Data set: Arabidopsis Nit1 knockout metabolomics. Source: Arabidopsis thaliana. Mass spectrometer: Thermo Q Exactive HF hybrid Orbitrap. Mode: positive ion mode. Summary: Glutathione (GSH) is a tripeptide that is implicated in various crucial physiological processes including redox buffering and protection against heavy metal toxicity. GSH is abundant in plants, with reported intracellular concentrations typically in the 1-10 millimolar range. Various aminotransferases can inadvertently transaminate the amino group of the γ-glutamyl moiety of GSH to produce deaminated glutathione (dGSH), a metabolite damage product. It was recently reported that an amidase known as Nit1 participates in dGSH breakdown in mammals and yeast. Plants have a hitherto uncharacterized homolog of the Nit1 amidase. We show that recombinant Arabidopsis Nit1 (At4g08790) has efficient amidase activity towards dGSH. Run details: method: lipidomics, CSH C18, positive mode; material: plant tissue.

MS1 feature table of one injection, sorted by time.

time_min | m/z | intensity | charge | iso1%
4.64 | 826.595 | 5.3e6 | 1 | 54
4.64 | 570.510 | 4.0e6 | 1 | 50
4.64 | 688.491 | 2.6e6 | - | -
4.64 | 963.603 | 2.4e6 | - | -
4.64 | 750.565 | 2.1e6 | 1 | 41
4.64 | 806.532 | 2.0e6 | - | -
4.64 | 807.535 | 1.8e6 | 1 | 47
4.64 | 339.290 | 1.2e6 | - | -
4.64 | 599.502 | 1.0e6 | - | -
4.64 | 781.560 | 9.2e5 | - | -
4.64 | 600.506 | 8.8e5 | - | -
4.66 | 777.553 | 2.5e6 | 1 | 52
4.67 | 198.647 | 4.3e6 | - | -
4.67 | 198.892 | 3.4e6 | - | -
4.67 | 821.589 | 2.7e6 | - | -
4.67 | 198.898 | 2.3e6 | - | -
4.67 | 338.277 | 2.2e6 | - | -
4.67 | 743.485 | 2.0e6 | - | -
4.67 | 741.538 | 1.8e6 | - | -
4.67 | 137.369 | 1.6e6 | - | -
4.67 | 632.527 | 1.4e6 | - | -
4.67 | 137.373 | 1.2e6 | - | -
4.67 | 964.606 | 1.2e6 | - | -
4.67 | 815.507 | 1.1e6 | - | -
4.67 | 184.629 | 1.0e6 | - | -
4.67 | 153.872 | 9.5e5 | - | -
4.67 | 677.603 | 8.5e5 | - | -
4.67 | 864.657 | 7.8e5 | 1 | 49
4.67 | 137.620 | 6.6e5 | - | -
4.67 | 184.634 | 6.1e5 | - | -
4.67 | 153.875 | 5.7e5 | - | -
4.68 | 186.140 | 6.9e5 | - | -
4.68 | 179.143 | 6.6e5 | - | -
4.69 | 186.135 | 1.0e6 | - | -
4.69 | 179.139 | 9.0e5 | - | -
4.70 | 919.559 | 1.1e6 | 1 | 49
4.70 | 214.100 | 1.1e6 | - | -
4.70 | 695.613 | 8.2e5 | 1 | 49
4.70 | 159.011 | 5.4e5 | - | -
4.70 | 790.561 | 5.1e5 | - | -
4.70 | 698.500 | 4.2e6 | 1 | 46
4.70 | 920.631 | 1.9e6 | 1 | 50
4.70 | 769.500 | 9.4e5 | - | -
4.70 | 925.587 | 6.0e5 | - | -
4.71 | 159.030 | 6.6e5 | - | -
4.71 | 216.095 | 8.0e5 | - | -
4.73 | 178.624 | 5.1e6 | - | -
4.73 | 573.488 | 4.0e6 | 1 | 35
4.73 | 728.523 | 4.0e6 | 1 | 50
4.73 | 178.629 | 3.3e6 | - | -
4.73 | 178.874 | 2.2e6 | - | -
4.73 | 736.491 | 1.7e6 | 1 | 56
4.73 | 178.879 | 1.4e6 | - | -
4.73 | 864.620 | 1.1e6 | 1 | 46
4.73 | 801.611 | 6.5e5 | - | -
4.73 | 191.133 | 5.8e5 | - | -
4.73 | 944.646 | 5.7e5 | - | -
4.73 | 179.125 | 5.2e5 | - | -
4.73 | 143.873 | 5.0e5 | - | -
4.74 | 984.664 | 4.0e6 | 1 | 60
4.74 | 185.127 | 3.0e6 | - | -
4.74 | 185.133 | 2.0e6 | - | -
4.74 | 599.503 | 1.6e6 | 1 | 38
4.74 | 185.378 | 1.3e6 | - | -
4.74 | 706.538 | 1.3e6 | 1 | 31
4.74 | 185.383 | 8.8e5 | - | -
4.74 | 759.564 | 5.7e5 | - | -
4.75 | 643.530 | 5.5e5 | - | -
4.76 | 837.550 | 7.1e5 | - | -
4.76 | 569.436 | 2.1e6 | 1 | 40
4.76 | 236.074 | 9.3e5 | - | -
4.76 | 860.603 | 6.8e5 | 1 | 48
4.77 | 854.575 | 1.5e6 | 1 | 51
4.77 | 902.657 | 5.4e5 | - | -
4.78 | 989.618 | 1.2e6 | 1 | 76
4.78 | 641.514 | 1.1e6 | 1 | 59
4.78 | 478.390 | 6.8e5 | 1 | 43
4.79 | 762.505 | 3.7e6 | 1 | 51
4.79 | 236.168 | 1.8e6 | - | -
4.79 | 461.363 | 1.2e6 | 1 | 34
4.79 | 937.589 | 1.1e6 | 1 | 54
4.79 | 838.556 | 9.2e5 | 1 | 39
4.79 | 887.571 | 7.3e5 | 1 | 58
4.79 | 689.496 | 4.9e5 | - | -
4.80 | 760.595 | 2.1e6 | 1 | 48
4.80 | 903.564 | 2.1e6 | 1 | 53
4.80 | 923.516 | 1.9e6 | 1 | 78
4.80 | 773.518 | 1.8e6 | 1 | 53
4.80 | 799.534 | 1.7e6 | 1 | 49
4.80 | 909.539 | 1.5e6 | 1 | 77
4.80 | 366.264 | 1.1e6 | - | -
4.80 | 300.145 | 9.4e5 | - | -
4.80 | 395.368 | 9.3e5 | - | -
4.80 | 156.113 | 8.9e5 | - | -
4.80 | 769.567 | 7.6e5 | - | -
4.80 | 712.493 | 5.2e5 | 1 | 32
4.82 | 864.588 | 3.6e6 | 1 | 54
4.82 | 905.507 | 3.3e6 | 1 | 79
4.82 | 690.508 | 3.2e6 | 1 | 42
4.82 | 722.556 | 2.9e6 | 1 | 48
4.82 | 324.217 | 2.2e6 | 1 | 19
4.82 | 392.288 | 1.7e6 | - | -
4.82 | 603.535 | 1.1e6 | 1 | 31
4.82 | 880.592 | 7.6e5 | 1 | 71
4.82 | 603.501 | 5.8e5 | - | -
4.82 | 436.343 | 5.7e5 | 1 | 35
4.82 | 892.607 | 5.6e5 | 1 | 57
4.82 | 695.464 | 5.3e5 | 1 | 40
4.82 | 863.565 | 5.0e5 | - | -
4.83 | 301.141 | 1.6e6 | 1 | 20
4.83 | 206.090 | 8.3e5 | - | -
4.83 | 724.489 | 7.5e5 | 1 | 36
4.83 | 350.255 | 6.9e5 | 1 | 20
4.83 | 883.538 | 6.8e5 | 1 | 70
4.83 | 761.518 | 5.9e5 | - | -
4.83 | 247.167 | 5.1e5 | - | -
4.83 | 754.537 | 1.8e6 | 1 | 42
4.83 | 749.518 | 9.4e5 | - | -
4.83 | 183.135 | 5.5e5 | - | -
4.84 | 141.001 | 3.6e6 | - | -
4.84 | 214.101 | 1.2e6 | - | -
4.85 | 214.078 | 1.4e6 | - | -
4.86 | 200.074 | 6.7e5 | - | -
4.86 | 242.121 | 5.7e5 | - | -
4.86 | 214.074 | 5.6e5 | - | -
4.86 | 723.519 | 3.7e6 | 1 | 42
4.86 | 745.500 | 3.1e6 | 1 | 49
4.86 | 766.537 | 3.1e6 | 1 | 53
4.86 | 913.588 | 2.2e6 | 1 | 58
4.86 | 908.632 | 2.2e6 | 1 | 57
4.86 | 792.554 | 2.2e6 | 1 | 54
4.86 | 192.639 | 7.2e5 | 2 | 12
4.87 | 946.647 | 5.1e6 | 1 | 56
4.87 | 613.266 | 3.2e6 | 1 | 41
4.87 | 891.564 | 2.9e6 | 1 | 64
4.87 | 695.614 | 8.1e5 | 1 | 49
4.87 | 258.098 | 6.2e5 | - | -
4.88 | 604.495 | 1.5e6 | 1 | 36
4.88 | 214.106 | 5.2e5 | - | -
4.88 | 869.542 | 5.5e5 | 1 | 60
4.88 | 187.058 | 5.5e5 | - | -
4.89 | 603.535 | 4.3e6 | 1 | 47
4.89 | 425.802 | 2.2e6 | 2 | 61
4.89 | 416.365 | 9.0e5 | 1 | 39
4.89 | 885.548 | 6.6e5 | 1 | 63
4.89 | 281.165 | 5.6e5 | - | -
4.90 | 214.102 | 1.0e6 | - | -
4.90 | 880.592 | 3.1e6 | 1 | 60
4.90 | 863.565 | 1.7e6 | 1 | 43
4.90 | 791.529 | 1.5e6 | 1 | 37
4.90 | 429.373 | 9.8e5 | - | -
4.90 | 800.656 | 7.2e5 | 1 | 52
4.91 | 771.515 | 4.4e6 | 1 | 47
4.91 | 816.651 | 1.1e6 | 1 | 51
4.91 | 765.619 | 1.1e6 | 1 | 59
4.91 | 794.589 | 1.1e6 | 1 | 50
4.91 | 784.549 | 7.4e5 | 1 | 51
4.92 | 808.593 | 2.9e6 | 1 | 57
4.92 | 747.608 | 2.3e6 | 1 | 58
4.92 | 404.778 | 2.0e6 | 2 | 57
4.92 | 728.524 | 1.3e6 | 1 | 45
4.92 | 813.550 | 1.1e6 | 1 | 47
4.92 | 972.663 | 7.9e5 | 1 | 47
4.92 | 228.105 | 5.1e5 | - | -
4.93 | 744.564 | 4.1e6 | 1 | 40
4.93 | 808.549 | 2.2e6 | 1 | 47
4.93 | 572.526 | 1.1e6 | 1 | 39
4.93 | 775.534 | 1.0e6 | 1 | 58
4.93 | 903.564 | 1.0e6 | 1 | 64
4.93 | 977.618 | 6.2e5 | 1 | 71
4.94 | 769.563 | 1.3e6 | 2 | 92
4.95 | 563.504 | 1.3e6 | 1 | 45
4.95 | 752.546 | 1.2e6 | - | -
4.95 | 160.023 | 4.9e5 | - | -
4.96 | 190.146 | 1.5e6 | - | -
4.97 | 190.140 | 2.1e6 | - | -
4.98 | 184.074 | 3.8e6 | - | -
4.98 | 125.000 | 1.2e6 | - | -
4.98 | 759.952 | 1.0e6 | - | -
4.98 | 311.259 | 9.7e5 | - | -
4.98 | 233.915 | 5.4e5 | - | -
4.99 | 788.545 | 4.1e6 | - | -
4.99 | 233.658 | 1.3e6 | - | -
4.99 | 233.909 | 7.5e5 | - | -
4.99 | 593.515 | 3.3e6 | 1 | 27
4.99 | 263.237 | 1.4e6 | - | -
4.99 | 304.206 | 7.2e5 | - | -
5.01 | 782.567 | 1.5e6 | 1 | 39
5.01 | 233.665 | 6.8e5 | - | -
5.01 | 338.277 | 1.7e6 | - | -
5.01 | 309.243 | 7.7e5 | - | -
5.02 | 789.548 | 1.9e6 | 1 | 40
5.02 | 691.511 | 1.9e6 | - | -
5.02 | 719.588 | 1.7e6 | 1 | 15
5.02 | 923.518 | 1.4e6 | 1 | 73
5.02 | 900.634 | 1.1e6 | - | -
5.02 | 747.609 | 1.1e6 | 1 | 60
5.02 | 756.554 | 1.1e6 | - | -
5.02 | 536.166 | 1.1e6 | - | -
5.02 | 383.368 | 1.1e6 | - | -
5.02 | 800.656 | 8.8e5 | 1 | 77
5.02 | 556.531 | 6.7e5 | - | -
5.02 | 436.343 | 6.4e5 | - | -
5.03 | 335.258 | 5.3e6 | 1 | 24
5.03 | 573.488 | 5.0e6 | - | -
5.03 | 808.547 | 4.9e6 | 1 | 46
5.03 | 196.149 | 4.1e6 | - | -
5.03 | 196.394 | 3.2e6 | - | -
5.03 | 192.641 | 2.2e6 | - | -
5.03 | 196.399 | 2.1e6 | - | -
5.03 | 192.647 | 1.4e6 | - | -
5.03 | 765.619 | 9.7e5 | 1 | 38
5.03 | 304.212 | 9.4e5 | - | -
5.03 | 608.526 | 7.3e5 | - | -
5.03 | 261.222 | 6.6e5 | - | -
5.03 | 537.167 | 6.5e5 | - | -
5.03 | 405.280 | 6.4e5 | - | -
5.03 | 814.560 | 6.2e5 | - | -
5.03 | 192.892 | 9.2e5 | - | -
5.03 | 192.897 | 6.4e5 | - | -
5.04 | 753.552 | 1.1e6 | - | -
5.04 | 384.371 | 5.0e5 | - | -
5.04 | 784.192 | 4.9e5 | - | -
5.05 | 574.492 | 1.5e6 | - | -
5.05 | 792.511 | 5.1e5 | - | -
5.06 | 690.508 | 4.4e6 | - | -
5.06 | 754.539 | 1.4e6 | 1 | 53
5.06 | 800.609 | 8.7e5 | - | -
5.06 | 714.507 | 8.5e5 | - | -
5.06 | 909.539 | 3.1e6 | 1 | 64
5.06 | 599.504 | 2.6e6 | 1 | 44
5.06 | 199.145 | 1.3e6 | - | -
5.06 | 778.542 | 8.6e5 | - | -
5.06 | 779.567 | 7.4e5 | - | -
5.06 | 840.613 | 6.8e5 | - | -
5.06 | 720.554 | 6.2e5 | - | -
5.06 | 247.167 | 5.7e5 | - | -
5.07 | 444.420 | 1.2e6 | 1 | 33
5.07 | 171.149 | 5.4e5 | - | -
5.07 | 366.264 | 1.1e6 | - | -
5.07 | 156.113 | 7.4e5 | - | -
5.07 | 199.396 | 6.4e5 | - | -
5.07 | 657.293 | 5.0e5 | - | -
5.07 | 597.236 | 4.9e5 | - | -
5.08 | 925.533 | 4.6e6 | 1 | 69
5.08 | 799.604 | 3.9e6 | - | -
5.08 | 965.619 | 2.1e6 | 1 | 65
5.08 | 324.217 | 1.8e6 | 1 | 18
5.08 | 812.586 | 1.7e6 | 1 | 61
5.08 | 824.627 | 1.5e6 | 1 | 56
5.08 | 903.564 | 1.5e6 | 1 | 55
5.08 | 339.290 | 1.4e6 | 1 | 28
5.08 | 615.246 | 1.3e6 | 1 | 41
5.08 | 817.523 | 1.1e6 | 1 | 45
5.08 | 603.535 | 1.1e6 | 1 | 45
5.08 | 301.141 | 1.0e6 | - | -
5.08 | 792.575 | 1.0e6 | 1 | 45
5.08 | 199.151 | 7.6e5 | - | -
5.08 | 258.098 | 7.1e5 | - | -
5.08 | 823.604 | 7.1e5 | - | -
5.08 | 187.062 | 6.9e5 | - | -
5.08 | 907.521 | 5.4e5 | - | -
5.08 | 688.492 | 5.3e5 | - | -
5.08 | 908.526 | 5.0e5 | - | -
5.09 | 395.368 | 7.2e5 | - | -
5.09 | 350.255 | 7.2e5 | - | -
5.09 | 214.080 | 1.6e6 | - | -
5.09 | 214.101 | 1.2e6 | - | -
5.11 | 738.505 | 4.0e6 | 1 | 38
5.11 | 745.558 | 9.0e5 | - | -
5.11 | 236.074 | 8.4e5 | - | -
5.11 | 509.505 | 7.2e5 | 1 | 34
5.11 | 429.373 | 6.9e5 | 1 | 38
5.11 | 872.640 | 6.8e5 | 1 | 40
5.11 | 586.439 | 5.2e5 | - | -
5.11 | 214.106 | 5.2e5 | - | -
5.13 | 803.628 | 9.1e5 | - | -
5.13 | 924.270 | 6.6e5 | 1 | 85
5.14 | 575.503 | 5.0e6 | 1 | 40
5.14 | 179.132 | 4.0e6 | 2 | 12
5.14 | 730.539 | 3.0e6 | 1 | 51
5.14 | 179.378 | 2.6e6 | - | -
5.14 | 554.515 | 2.4e6 | 1 | 41
5.14 | 717.601 | 1.8e6 | - | -
5.14 | 179.383 | 1.7e6 | - | -
5.14 | 717.586 | 1.5e6 | - | -
5.14 | 826.597 | 1.4e6 | 1 | 44
5.14 | 986.679 | 7.4e5 | - | -
5.14 | 179.629 | 6.3e5 | - | -
5.14 | 922.644 | 6.0e5 | - | -
5.15 | 184.074 | 1.1e6 | - | -
5.15 | 413.802 | 1.0e6 | - | -
5.15 | 923.647 | 6.9e5 | - | -
5.16 | 923.518 | 5.3e6 | 1 | 66
5.16 | 196.149 | 3.6e6 | 2 | 13
5.17 | 196.394 | 2.8e6 | - | -
5.17 | 196.399 | 1.8e6 | - | -
5.17 | 160.076 | 5.0e5 | - | -
5.17 | 806.568 | 4.4e6 | 1 | 45
5.17 | 840.587 | 3.2e6 | 1 | 56
5.17 | 414.304 | 5.8e5 | - | -
5.17 | 547.400 | 5.8e5 | - | -
5.17 | 895.522 | 5.8e5 | - | -
5.18 | 233.112 | 6.0e5 | - | -
5.19 | 341.305 | 1.2e6 | 1 | 22
5.19 | 335.258 | 9.7e5 | - | -
5.20 | 814.560 | 4.9e6 | 1 | 41
5.20 | 619.530 | 4.9e6 | 1 | 53
5.20 | 822.610 | 4.5e6 | 1 | 56
5.20 | 827.564 | 1.5e6 | 1 | 66
5.20 | 764.522 | 1.5e6 | 1 | 45
5.20 | 165.091 | 1.2e6 | - | -
5.20 | 894.622 | 1.0e6 | 1 | 47
5.20 | 580.494 | 9.8e5 | 1 | 33
5.20 | 601.519 | 9.4e5 | 1 | 59
5.20 | 801.550 | 8.4e5 | 1 | 51
5.20 | 798.602 | 7.7e5 | - | -
5.20 | 766.621 | 6.7e5 | - | -
5.20 | 643.530 | 6.5e5 | - | -
5.20 | 842.592 | 6.4e5 | - | -
5.20 | 185.631 | 6.4e5 | - | -
5.20 | 892.652 | 5.2e5 | 1 | 40
5.21 | 432.390 | 1.3e6 | 1 | 9
5.21 | 478.390 | 5.2e5 | 1 | 26
5.22 | 159.031 | 7.7e5 | - | -
5.24 | 919.559 | 5.2e6 | 1 | 64
5.24 | 226.877 | 2.9e6 | 2 | 40
5.24 | 749.534 | 2.9e6 | 1 | 46
5.24 | 236.168 | 2.2e6 | - | -
5.24 | 227.127 | 2.1e6 | 2 | 17
5.24 | 226.884 | 1.9e6 | 2 | 37
5.24 | 994.629 | 1.6e6 | 1 | 92
5.24 | 227.134 | 1.5e6 | 2 | 14
5.24 | 836.637 | 1.4e6 | 1 | 42
5.24 | 986.679 | 8.8e5 | - | -
5.24 | 770.577 | 8.8e5 | - | -
5.24 | 816.650 | 7.7e5 | - | -
5.24 | 1008.645 | 6.6e5 | 1 | 68
5.24 | 475.379 | 5.6e5 | 1 | 19
5.24 | 740.567 | 5.2e5 | - | -
5.24 | 629.226 | 4.9e5 | 1 | 58
5.25 | 906.516 | 2.6e6 | - | -
5.25 | 480.551 | 1.7e6 | 1 | 41
5.25 | 827.602 | 7.9e5 | - | -
5.28 | 214.080 | 1.2e6 | - | -
5.29 | 771.517 | 1.8e6 | 1 | 56
5.29 | 337.274 | 5.3e5 | - | -
5.29 | 948.663 | 5.2e6 | 1 | 59
5.29 | 826.596 | 1.6e6 | - | -
5.29 | 484.452 | 1.2e6 | 1 | 42
5.29 | 800.656 | 1.1e6 | 1 | 80
5.29 | 193.143 | 5.7e5 | - | -
5.29 | 327.290 | 5.6e5 | - | -
5.29 | 673.481 | 5.1e5 | - | -
5.30 | 704.523 | 4.0e6 | 1 | 41
5.30 | 580.494 | 3.3e6 | 1 | 42
5.30 | 681.602 | 2.7e6 | 1 | 28
5.30 | 758.570 | 2.4e6 | 1 | 46
5.30 | 690.508 | 1.6e6 | 1 | 44
5.30 | 814.559 | 1.5e6 | - | -
5.30 | 765.618 | 1.2e6 | - | -
5.30 | 953.534 | 1.1e6 | 1 | 74
5.30 | 794.567 | 9.9e5 | 1 | 45
5.30 | 747.610 | 9.5e5 | 1 | 55
5.30 | 575.505 | 7.8e5 | - | -
5.30 | 585.451 | 7.1e5 | 1 | 41
5.30 | 188.055 | 6.2e5 | - | -
5.30 | 744.600 | 5.6e5 | - | -
5.31 | 905.580 | 2.3e6 | 1 | 70
5.31 | 601.519 | 9.7e5 | 1 | 44
5.31 | 714.507 | 9.0e5 | 1 | 56
5.31 | 792.562 | 6.7e5 | - | -
5.32 | 606.510 | 3.3e6 | 1 | 42
5.32 | 887.567 | 1.5e6 | 1 | 51
5.32 | 185.631 | 1.4e6 | - | -
5.32 | 185.637 | 9.3e5 | 2 | 12
5.32 | 185.882 | 6.3e5 | - | -
5.33 | 680.599 | 4.8e6 | - | -
5.33 | 889.512 | 3.2e6 | 1 | 70
5.33 | 751.534 | 2.6e6 | 1 | 47
5.33 | 746.576 | 1.9e6 | 1 | 44
5.33 | 756.554 | 1.8e6 | 1 | 55
5.33 | 888.632 | 1.4e6 | 1 | 43
5.33 | 665.607 | 9.0e5 | - | -
5.33 | 685.555 | 8.0e5 | 1 | 70
5.33 | 611.465 | 7.4e5 | 1 | 46
5.33 | 930.688 | 6.6e5 | 1 | 54
5.33 | 979.635 | 5.8e5 | 1 | 63
5.33 | 820.584 | 5.8e5 | 1 | 67
5.33 | 801.612 | 5.1e5 | - | -
5.34 | 786.601 | 4.8e6 | 1 | 41
5.34 | 745.594 | 1.0e6 | - | -
5.34 | 812.581 | 9.3e5 | 1 | 42
5.34 | 786.505 | 9.1e5 | 1 | 55
5.34 | 769.488 | 6.8e5 | - | -
5.34 | 605.515 | 6.8e5 | - | -
5.34 | 436.343 | 5.1e5 | - | -
5.35 | 445.368 | 1.6e6 | 1 | 36
5.35 | 406.794 | 9.1e5 | 2 | 57
5.35 | 478.390 | 5.5e5 | - | -
